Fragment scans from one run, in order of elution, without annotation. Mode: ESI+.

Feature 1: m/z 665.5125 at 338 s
strong (>30%): 663.3870 123.1149 662.4261 447.2747 333.1671 663.3249 268.1306 359.1833 184.0704 333.1999 367.2555 90.9485 105.0745 119.0833 233.1514 319.2257 471.3170 421.4579 460.2916 622.2977 137.1329 50.0125 225.1437 249.1660 357.1774 643.3969 163.1458 178.0988

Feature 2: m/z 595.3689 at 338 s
strong (>30%): 559.2846 223.0780 219.0807 395.1953 249.1291 409.2145 221.0975 261.1228 107.0487 593.3671 449.2499 211.0750
medium (5-30%): 385.1838 133.0614 147.0851 237.0927 560.2866 262.1302 145.0683 123.0434 134.0648 197.0600 209.0596 383.1731 143.0859 561.3033 236.0823 249.0931

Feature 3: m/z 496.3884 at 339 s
strong (>30%): 184.0739
medium (5-30%): 124.9994 104.1085 478.3312 184.0991 166.0614 145.0976 185.0728 113.0328 185.0955 120.0933 319.2080 145.0593 111.0878 132.0920 158.1130 161.0948 207.0989 364.1260 164.0819 138.1338 199.1075 106.1166 193.9891 184.0386 210.1088 209.1155 264.1211

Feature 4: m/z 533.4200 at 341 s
strong (>30%): 531.3629 531.3347 531.3430 347.2176 187.1193 496.2896 531.2770 147.8289 157.0869 488.3477 121.1021 223.0954 493.8605 164.1225 261.1046 434.2494 175.1096 193.1618 234.8416 288.1178 321.1363 361.2060 457.9266 279.1196 307.0892 341.1338 161.1361 140.0756

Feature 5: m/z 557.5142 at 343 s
strong (>30%): 161.1345 131.0860 521.4448 95.0858 119.0861 201.1624 317.2517 147.1202 175.1501 109.1000 331.2654 123.1184 105.0692 145.1034 107.0854 261.1166 169.1022 159.1163
medium (5-30%): 197.1319 289.2141 130.0749 120.0918 133.1007 261.1848 349.2398 522.4408 160.1202 291.2285

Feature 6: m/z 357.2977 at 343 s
strong (>30%): 105.0297 91.0567 293.2408 257.1102 175.1124 107.0528 294.1848 318.1006 335.2211 173.1130 111.0396 265.2761 294.2086 297.0088 264.2646 300.1593 311.1451 269.0432 163.0951 188.1729 199.0262 257.7611 355.1811 131.1316 163.1510 211.0351 227.0515 295.0962

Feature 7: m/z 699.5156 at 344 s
strong (>30%): 511.3367 697.4320 366.1339 512.3434 365.1271 493.3217 161.0950 696.4161 177.0545 359.2154 681.4198 331.2073 184.8651
medium (5-30%): 161.1339 422.1851 528.8722 108.0695 682.4287 279.1221 363.2008 371.2373 215.1851 375.2173 157.1020 325.1294 696.4739 110.0173 270.1239

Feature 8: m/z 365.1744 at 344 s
strong (>30%): 105.0339 131.0428 94.0486 197.1343 135.9595 123.0532 119.1364 107.0837 219.1364 99.0444 156.0892 309.1595 161.9872 232.1345 252.2549 318.1786 195.0708 347.2027 163.1484 307.2045 153.0533 223.1491 317.0835 363.2447 117.0683 106.0347 124.9976 178.0667

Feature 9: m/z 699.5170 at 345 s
strong (>30%): 361.1992 361.2390 184.0769 365.1354 697.4133 513.3593 249.1519 203.0669 511.3503 678.9310 699.5213 107.0867 358.2025 696.4302 245.1958 509.3214 443.2805 159.1165 171.1004 226.9528 325.1619 336.1650 357.2380 483.2162 615.2936 160.1249 195.1210 282.1548

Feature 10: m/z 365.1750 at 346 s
strong (>30%): 105.0337 237.0990 127.9539 297.0839 318.1713 123.0443 93.0312 312.2718 145.0352 190.0843 205.0862 281.1405 128.0641 147.1166 348.1516 279.1927 349.2024 203.0749 213.0706 333.1633 117.0703 173.0919 291.2383 197.0057 248.0779 347.1839 176.9565 263.0717

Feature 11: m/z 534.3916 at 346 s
strong (>30%): 531.3613 165.0931 277.1380 532.3729 267.1172 419.2440 163.0746 309.2047 113.8864 359.2285 134.0717 134.1062 335.2198 241.2074 218.0954 371.1387 123.0515 188.0991 337.2701 476.2970 138.9295 178.1223 209.1532 309.1657 346.2347 187.1541 281.1266 250.1053

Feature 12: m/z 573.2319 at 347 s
strong (>30%): 233.0775 451.1348 234.0841 291.2011 222.0662 381.0907 133.1018 291.1570 195.1180 365.1350 251.1411 571.2970 536.3202 71.9268 261.2185 382.0881 104.0638 227.1413 279.1430 447.2387 391.0188 523.9765 149.0185 172.1183 466.2624
medium (5-30%): 105.0381 175.1071 571.0206

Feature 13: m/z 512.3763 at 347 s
strong (>30%): 509.3270 510.3233 111.0836 184.0748 164.1175 261.1171 326.1377 164.8163
medium (5-30%): 135.1154 209.1874 251.2073 391.2155 359.2979 455.2952 119.0886 133.0674 405.3188 186.0674 186.1163 179.1377 439.1907 125.1177 167.1065 188.0747 189.0905 291.1502 320.1894 215.1453

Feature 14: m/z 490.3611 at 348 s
strong (>30%): 124.0744 487.3066 327.1979 488.3143 260.1353 335.7273 349.6895 445.3004 169.1357 101.0632 433.8976 453.3512 64.0466 260.1963 279.2313 431.2710 195.1791 225.1169 316.1175 97.1067 109.1077 171.1042 245.1302 271.1641 405.2787 406.4886 417.2840 459.2897

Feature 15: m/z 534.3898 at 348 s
strong (>30%): 532.3721 531.3555 209.1155 515.4088 347.2190 514.3439 183.1053 111.0899 531.2774 532.3067 227.1254 433.2972 247.2049 480.0866 496.8571 199.1272 239.1305 283.2110 329.2622 532.7892 233.1143 420.3853 49.9900 263.1641 337.2093 339.1353 494.2852 240.0847

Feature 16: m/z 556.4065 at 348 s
strong (>30%): 553.3668 315.1936 295.2054 199.0991 381.2851 397.2167 169.0865 381.7201 171.1042 161.1404 265.1174 123.1150 414.7288 449.2873 181.1313 102.8805 191.0672 369.2469 469.3118 91.0566 144.0837 179.2069 553.2173 237.1665 245.1460 389.7458 425.2776 459.2407

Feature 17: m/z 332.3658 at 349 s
strong (>30%): 240.2691 91.0550
medium (5-30%): 241.2707 247.1395
weak (<5%): 75.9949 242.2806 188.1375 159.0798 159.1174 239.9309 92.0728 319.6561 92.0537 212.1083 261.1372 47.9983 118.0644 304.1140 119.0822 88.0273 153.0337 247.2083 98.9930 163.0241

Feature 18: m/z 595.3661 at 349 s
strong (>30%): 223.0748 279.1367 295.1308 227.0744 211.0751 559.2849 239.0713 107.0483 560.2846 129.0690 253.0861 261.1269 385.1777 383.1657
medium (5-30%): 384.1639 133.0660 386.1845 280.1395 130.0774 209.0956 205.1000 235.0761 237.0907 183.0824 277.1213 263.1424 402.1848 197.0610

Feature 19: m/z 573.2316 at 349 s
strong (>30%): 571.3325 163.1536 317.2081 207.1003 381.0930 214.0938 237.1146 288.1182 389.2281 109.0995 233.0762 515.2421 331.1794 383.1710 435.2368 173.1286 107.0467 165.1587 308.2198 175.0415 298.9759 511.3525 141.0542 187.1542 249.1537 399.2368 107.0837 108.0532

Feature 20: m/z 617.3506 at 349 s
strong (>30%): 615.3996 615.3406 135.0844 320.2216 109.0662 209.1301 314.1973 157.0971 217.1100 420.2508 119.0887 125.0987 613.7012 482.1326 321.2386 600.1607 414.2959 459.2808 225.1627 407.2390 187.1487 213.1289 215.1543 374.1897 499.3295 197.1288 263.2591 306.2400

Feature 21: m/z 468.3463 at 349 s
strong (>30%): 466.3205 466.2769 295.0724 378.7347 172.1386 191.1196 465.3273 229.1750 227.0576 133.0845 214.9443 151.1185 189.0961 212.1141 209.0467 303.2061 338.2792 216.1530 419.8881 189.1262 424.3167 264.1601 317.2147 254.2043 255.2675 153.0558 219.0629 309.1631

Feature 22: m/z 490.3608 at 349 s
strong (>30%): 349.2259 470.3326 487.3147 393.2045 317.2093 167.1066 157.1095 487.4128 335.2121 453.3358 455.3179 473.3374 188.1484 303.1819 487.8212 392.7039 432.7637 166.1312 374.6707 123.0400 440.3170 323.1641 354.1738 372.1614 387.6643 488.3419 126.1095 346.1624

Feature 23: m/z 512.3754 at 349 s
strong (>30%): 510.3293 317.2062 184.0712 155.1070 177.1155 510.3378 227.1205 302.2616 293.2081 267.1531 135.1377 133.0996 211.0988 510.2415 277.2328 242.1166 285.2025 328.0440 492.3025 149.1332 167.1143 464.3026 202.1270 289.1486 478.3022 251.1413 274.1392 326.0984

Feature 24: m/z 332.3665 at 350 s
strong (>30%): 240.2692 91.0544
medium (5-30%): 241.2725
weak (<5%): 92.0575

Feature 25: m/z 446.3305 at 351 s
strong (>30%): 135.1145 227.0724 170.1068 383.3263 442.4472 110.0715 111.0752 177.1100 247.1736 253.2158 107.0857 124.0456 303.1885 427.2791 130.1406 243.2098 358.2681 153.1172 197.0951 250.2218 269.1898 75.0772 125.0576 221.1071 335.2537 199.0963 212.0473 135.1353

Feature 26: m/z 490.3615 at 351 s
strong (>30%): 453.3554 475.2494 317.2064 163.0685 215.2007 149.0684 135.1214 236.1111 236.9736 286.1770 488.3553 127.0827 185.0895 487.8076 136.1195 171.1172 254.1691 300.2043 137.1329 148.0830 147.1142 263.1750 311.2639 319.2328 444.2686 467.3751 109.1014 120.0780

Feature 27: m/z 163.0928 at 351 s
strong (>30%): 105.0333
medium (5-30%): 106.0371 77.8909 89.9179 115.0544 80.0788 76.9269 104.9420

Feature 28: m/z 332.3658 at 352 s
strong (>30%): 240.2694 91.0545
medium (5-30%): 241.2684
weak (<5%): 294.9594 240.1124 75.8772 154.0585 182.1604 105.0683 163.0290 74.0178 103.0782 100.1139

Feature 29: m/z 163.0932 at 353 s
strong (>30%): 105.0331
medium (5-30%): 106.0347 105.1253 161.0948
weak (<5%): 59.9186

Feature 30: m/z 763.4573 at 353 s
strong (>30%): 421.2328
medium (5-30%): 321.1417 422.2343 365.1344 146.9815 221.0547 423.2474 171.1170 366.1371 205.1230
weak (<5%): 761.4597 203.0491 323.1470 763.4680 693.4622 389.1724 277.1694 131.0857 423.2896 525.3058 209.1613 759.4432 427.2538 159.1171 258.1983 754.9249 289.1771 123.0890

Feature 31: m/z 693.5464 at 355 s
strong (>30%): 365.1357 184.0747 349.1479 105.0321 367.1579 368.1439 350.2004 125.0575 691.4513 335.1627 353.1377 505.2876
medium (5-30%): 291.1569 305.1375 167.0345 154.1326 339.0949 481.2548 155.1004 241.1519 111.0835 410.2739 190.0474 399.2575 405.1865 146.0957 165.1406 125.0375

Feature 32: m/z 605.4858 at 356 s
strong (>30%): 365.1367
medium (5-30%): 366.1346 253.1595 261.1125 163.0710 119.0841 603.4069 111.0436 409.9875 177.1310 366.1926 266.1411 218.1098 105.0307 189.0738 167.0805 226.1889 279.1559 383.7113 268.1530 319.2253 425.3303 569.2297 159.0794 400.1781 431.2128 521.1982 547.3683

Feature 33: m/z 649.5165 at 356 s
strong (>30%): 365.1351 366.1390 307.1471 647.4372
medium (5-30%): 367.1361 184.0683 647.3860 235.1371 349.1352 366.1736 263.1843 321.2358 186.0970 508.9949 134.1245 208.1071 414.2423 105.0730 305.1256 77.0472 159.1164 147.1044 113.9754 147.0805 229.1714 175.0121 361.2171 493.3498

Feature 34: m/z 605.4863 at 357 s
strong (>30%): 365.1327 366.1351
medium (5-30%): 603.4041 263.1407 267.1593 589.3739 261.1060 199.8737 262.1462 401.1289 91.0507 121.1040 226.8082 451.2988 129.0604 210.0160 161.0895 245.1536 378.2962 162.1285 321.1962 98.9946 119.0535 233.1347 449.2553 192.1015 438.3023 530.7014

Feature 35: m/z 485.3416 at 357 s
strong (>30%): 313.2717 483.3375 171.1038 305.1668 230.9507 483.2275 109.1115
medium (5-30%): 203.1425 97.0984 483.3082 190.1168 169.0861 187.1562 205.1581 251.1278 265.1361 296.2294 469.3035 121.1022 176.0842 395.2167 482.3351 163.1251 304.2031 408.2133 437.7613 453.3796 162.1344

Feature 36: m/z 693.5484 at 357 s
strong (>30%): 365.1342 184.0719 366.1395 691.4007 374.1999 115.0553 690.4220 679.4156 199.1490 401.2643 249.1936 505.3043 167.1035 349.1930 664.3545 217.1561 598.0511 155.1436 277.1259 159.1153 109.9711 156.1136 163.0717 191.0776 422.2573 234.1286 341.2139 581.0271

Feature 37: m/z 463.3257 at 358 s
strong (>30%): 461.2862 333.1989 275.1730 460.3226 443.2795 331.1681 375.2161 107.0854 452.2621
medium (5-30%): 175.1487 460.7556 327.2402 305.1993 91.0573 243.1441 353.2189 345.1999 443.0360 242.1590 167.0803 135.1372 359.7178 461.7165 163.1479 265.0775 265.1328 329.2072 351.2099

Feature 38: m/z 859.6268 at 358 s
strong (>30%): 773.4250 774.4274 523.2562 333.1636 419.2180 365.1277
medium (5-30%): 308.2259 287.1492 243.1208 596.3278 335.1949 261.0883 259.1575 521.2974 677.4117 217.1299 706.2505 156.0715 857.4958 502.3053 142.0664 445.2072 857.4432 235.0943 479.2414 283.1168 507.2611 347.1055

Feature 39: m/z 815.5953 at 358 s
strong (>30%): 729.4020 730.4027
medium (5-30%): 502.3676 813.4786 273.1261 331.1734 479.2430 155.0706 523.2914 287.1453 551.3072 443.2038 419.1538 567.2885 214.1160 184.0751 199.0960 109.0659 227.0690 227.1313 483.2687 339.1857 243.1213 319.2216 217.0977 281.1130 813.6124 474.2921

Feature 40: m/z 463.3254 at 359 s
strong (>30%): 461.2870 461.3294 339.2459 337.2550 419.2256 263.1713 446.3113 443.6854 209.1467 400.2112 169.1043 225.1194 460.2667 460.7730 461.5630 401.2607 351.8639 164.1529 431.2911 461.7724 135.1119 137.0908 172.0677 188.1043 255.1270 325.2125 359.1902 101.0371

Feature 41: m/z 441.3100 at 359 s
strong (>30%): 271.1495 439.3147 438.2438 171.0645 184.0787 295.2458 383.2984 158.9765 183.1022 260.2054 439.2716 175.1489 246.0895 227.1379 135.0795 294.6823 333.1991 89.0505 119.0818 297.2699 301.1658 255.1397 266.1263 327.0930 438.7566 206.0924 423.3126 248.1370

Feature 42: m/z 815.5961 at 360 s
strong (>30%): 729.4048 730.4114 287.1435 155.0662 391.1909 200.1025
medium (5-30%): 551.2993 199.0959 170.0869 243.1222 215.0868 463.2463 303.1390 561.3743 214.1129 171.0576 523.2790 111.0424 289.1883 142.0602 183.0983 331.2129 553.3231 456.3274 567.2864 391.2244 479.2505 813.4613

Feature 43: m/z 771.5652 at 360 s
strong (>30%): 685.3719 686.3785
medium (5-30%): 419.2312 287.1439 171.0604 523.2740 183.1001 435.2101 271.1515 391.1932 243.1235 318.1614 713.3942 479.2599 260.1348 392.1894 699.3902 227.1261 448.2626 127.0384 456.3359 508.2721 769.4280 186.0779 257.1411 331.1700 303.1420 572.3650

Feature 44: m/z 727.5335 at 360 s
strong (>30%): 641.3448 287.1464 642.3563 243.1200 375.2021 463.2496
medium (5-30%): 199.0999 655.3698 271.1531 507.2749 200.1003 335.2421 155.0664 218.0686 387.2134 214.1198 244.1223 262.0985 347.1735 431.3199 111.0414 170.0883 479.2477 288.1395 158.0677 183.0926 464.2380 304.1443

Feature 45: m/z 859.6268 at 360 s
strong (>30%): 773.4269 111.0435 299.1641 185.0740 595.3484 352.2257 857.5738 257.1368 523.2688 267.1703 91.0546 355.2252 184.0733 857.5235 210.1429 247.0887 431.2567 212.1424 325.1537 140.0824 225.0508 230.1145 291.2175 235.1552 293.1005 335.6573 351.2300 366.3217

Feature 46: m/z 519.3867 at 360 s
strong (>30%): 517.3708
medium (5-30%): 227.1292 517.3098
weak (<5%): 516.3843 443.2936 463.2975 339.1895 441.1966 329.2639 481.3682 207.1013 249.1058

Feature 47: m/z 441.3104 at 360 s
strong (>30%): 441.3147 371.1540 312.1097 238.1777 101.0630 269.1967 305.2134 248.1296 251.1847 257.1574 176.8266 293.2231 339.1236 227.9627 419.8135 220.1290 221.1362 379.1826 128.0572 386.3058 133.0899 439.2980 155.0843 421.1469 105.0708 385.3020 123.0595 147.0815

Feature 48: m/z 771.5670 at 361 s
strong (>30%): 685.3763 243.1200 199.0958 287.1471 686.3749 419.2223 435.2151 183.0977 155.0698
medium (5-30%): 347.1671 171.0630 507.2739 259.1167 331.1722 142.0613 271.1505 391.1936 215.0904 200.1003 523.2722 127.0353 479.2394 687.3860 645.3379 257.1319 699.3800 214.1178 227.1209

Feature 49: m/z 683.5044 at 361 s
strong (>30%): 597.3192 681.4279 243.1224 419.2259 199.0974 287.1467 598.3263 214.1168 435.2188 184.0706 216.0901 230.1164 215.0895 611.3409 331.1762 171.0652 271.1441 599.3282 463.2516
medium (5-30%): 375.2054 303.1445 651.9118 175.1515 185.0770 200.1001 290.1326 420.2314 169.0829

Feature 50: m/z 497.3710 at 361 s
strong (>30%): 301.1446 495.3317 221.1392 494.3150 349.2205 479.3250 305.0710 459.2376 157.1016 102.0682 165.1352 494.3726 298.1882 422.9608 421.3241 325.2004 180.1795 185.0810 261.0754 155.0896 257.1160 205.1400 217.1856 231.1292 393.0694 480.4125 227.1229

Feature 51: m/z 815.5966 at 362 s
strong (>30%): 729.3923 473.2869 403.2954 206.1095 184.0778 419.2296 267.1866 116.8981 241.1577 271.1516 690.3654 164.8824 551.3009 567.3231 168.1024 811.5343 200.1001 794.5362 534.3270 813.4864 387.2170 105.0702 149.0619 177.1124 375.1914 793.4922 159.1170 111.0415

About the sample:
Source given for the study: LapTop
Instrument: maXis
Study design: 47 runs from 96-well plate positions, measured on a maXis instrument.
Project: LapTop v2
MassIVE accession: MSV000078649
